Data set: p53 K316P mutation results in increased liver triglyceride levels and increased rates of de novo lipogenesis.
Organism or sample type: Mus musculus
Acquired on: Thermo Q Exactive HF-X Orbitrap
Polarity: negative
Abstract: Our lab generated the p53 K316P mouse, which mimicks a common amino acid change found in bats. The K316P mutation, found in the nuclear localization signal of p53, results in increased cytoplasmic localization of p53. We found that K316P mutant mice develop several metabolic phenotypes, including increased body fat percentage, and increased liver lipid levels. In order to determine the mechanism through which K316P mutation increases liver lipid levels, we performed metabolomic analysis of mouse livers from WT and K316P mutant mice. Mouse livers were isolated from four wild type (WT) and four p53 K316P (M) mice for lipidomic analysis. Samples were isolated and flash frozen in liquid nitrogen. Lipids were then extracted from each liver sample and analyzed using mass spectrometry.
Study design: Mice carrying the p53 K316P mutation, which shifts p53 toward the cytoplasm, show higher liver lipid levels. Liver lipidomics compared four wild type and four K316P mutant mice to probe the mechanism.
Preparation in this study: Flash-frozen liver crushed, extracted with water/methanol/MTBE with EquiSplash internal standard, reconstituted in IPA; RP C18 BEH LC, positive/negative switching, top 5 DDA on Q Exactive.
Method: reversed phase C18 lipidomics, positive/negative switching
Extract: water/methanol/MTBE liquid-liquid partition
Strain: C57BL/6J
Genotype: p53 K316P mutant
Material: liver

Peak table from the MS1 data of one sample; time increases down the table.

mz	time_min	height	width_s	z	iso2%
479.0136	3.71	8.9e4	9	-	-
463.0013	3.71	8.1e4	22	-	-
340.9846	3.71	7.1e4	27	-	-
381.0168	3.71	6.9e4	13	-	-
484.3324	3.73	3.3e5	14	-	-
553.3260	3.73	1.8e5	15	-	-
585.2635	3.73	1.8e5	16	-	-
629.0395	3.73	1.5e5	43	-	-
342.9998	3.73	9.8e4	20	-	-
336.9914	3.73	9.6e4	31	-	-
296.9973	3.73	8.8e4	29	-	-
483.0082	3.73	8.5e4	11	-	-
280.9849	3.73	7.7e4	9	-	-
459.0266	3.73	7.6e4	22	-	-
236.9956	3.73	7.2e4	12	-	-
592.3627	3.75	2.1e5	23	-	-
578.2196	3.75	1.5e5	16	-	-
288.9912	3.75	8.6e4	13	-	-
334.9935	3.75	7.6e4	15	-	-
284.9968	3.75	7.5e4	14	-	-
272.9962	3.75	7.2e4	16	-	-
355.0004	3.75	7.2e4	20	-	-
399.0071	3.75	6.7e4	23	-	-
312.9919	3.75	6.2e4	16	-	-
863.5434	3.77	2.3e5	15	1	-
546.2821	3.77	1.6e5	16	-	-
267.1440	3.77	1.3e5	23	-	-
370.9942	3.77	1.0e5	34	-	-
1185.8336	3.77	9.9e4	24	-	-
489.2783	3.77	9.1e4	17	-	-
372.9910	3.77	7.0e4	23	-	-
451.0394	3.77	6.5e4	10	-	-
621.2845	3.80	1.3e5	11	-	-
532.3416	3.80	1.2e5	16	-	-
320.9973	3.80	8.5e4	41	-	-
344.9978	3.80	7.7e4	26	-	-
471.0258	3.80	7.3e4	11	-	-
329.0030	3.80	6.8e4	11	-	-
408.9914	3.82	1.1e5	16	-	-
301.2175	3.82	6.8e4	14	-	-
1216.8295	3.84	1.3e5	29	-	-
310.1777	3.84	8.8e4	34	-	-
499.0018	3.84	7.4e4	17	-	-
357.0162	3.84	6.6e4	5	-	-
525.0176	3.86	1.1e5	30	-	-
389.0044	3.86	1.1e5	38	-	-
606.4868	3.86	1.0e5	8	-	-
537.0177	3.86	9.3e4	6	-	-
435.0072	3.86	9.0e4	21	-	-
361.0100	3.86	8.3e4	18	-	-
278.9868	3.86	7.8e4	10	-	-
354.2040	3.86	6.4e4	12	-	-
431.0134	3.86	6.0e4	9	-	-
478.1352	3.89	2.7e5	17	-	-
495.3291	3.89	1.4e5	7	-	-
373.0104	3.89	9.3e4	60	-	-
447.0077	3.89	7.8e4	12	-	-
360.9911	3.89	7.6e4	10	-	-
498.1934	3.89	6.9e4	10	-	-
276.9909	3.89	6.1e4	12	-	-
480.1321	3.91	1.9e5	18	-	-
679.9826	3.91	1.6e5	69	-	-
396.9914	3.91	8.7e4	10	-	-
467.0138	3.91	8.6e4	27	-	-
485.0050	3.91	8.0e4	17	-	-
339.0071	3.91	7.1e4	13	-	-
469.0292	3.91	6.8e4	19	-	-
493.0099	3.91	6.8e4	11	-	-
1075.0750	3.93	9.7e4	27	-	-
353.0039	3.93	9.5e4	19	-	-
346.9943	3.93	8.5e4	36	-	-
331.0001	3.93	7.9e4	45	-	-
434.9891	3.93	5.8e4	9	-	-
430.9948	3.95	8.8e4	26	-	-
529.3056	3.95	7.7e4	6	-	-
469.2844	3.95	6.4e4	12	-	-
425.0046	3.95	6.1e4	10	-	-
449.0234	3.95	5.7e4	9	-	-
466.3308	3.97	1.6e5	12	-	-
394.9951	3.97	9.9e4	29	-	-
455.0140	3.97	9.8e4	36	-	-
235.9260	3.97	9.2e4	27	-	-
475.0012	3.97	8.3e4	20	-	-
417.0167	3.97	8.1e4	27	-	-
843.0657	3.97	8.0e4	17	-	-
483.0079	3.97	7.0e4	34	-	-
517.0116	3.99	9.6e4	11	-	-
332.9979	3.99	9.3e4	47	-	-
338.9880	3.99	7.6e4	14	-	-
565.0116	3.99	7.6e4	11	-	-
472.9849	3.99	6.0e4	8	-	-
620.5019	4.01	1.1e5	15	-	-
494.3258	4.03	5.0e5	16	-	-
401.0037	4.03	1.0e5	40	-	-
415.0013	4.03	8.9e4	17	-	-
554.3469	4.06	4.6e5	18	1	-
442.0193	4.06	9.1e4	19	-	-
413.0040	4.06	8.9e4	23	-	-
511.0009	4.06	8.4e4	11	-	-
500.0425	4.06	8.2e4	43	-	-
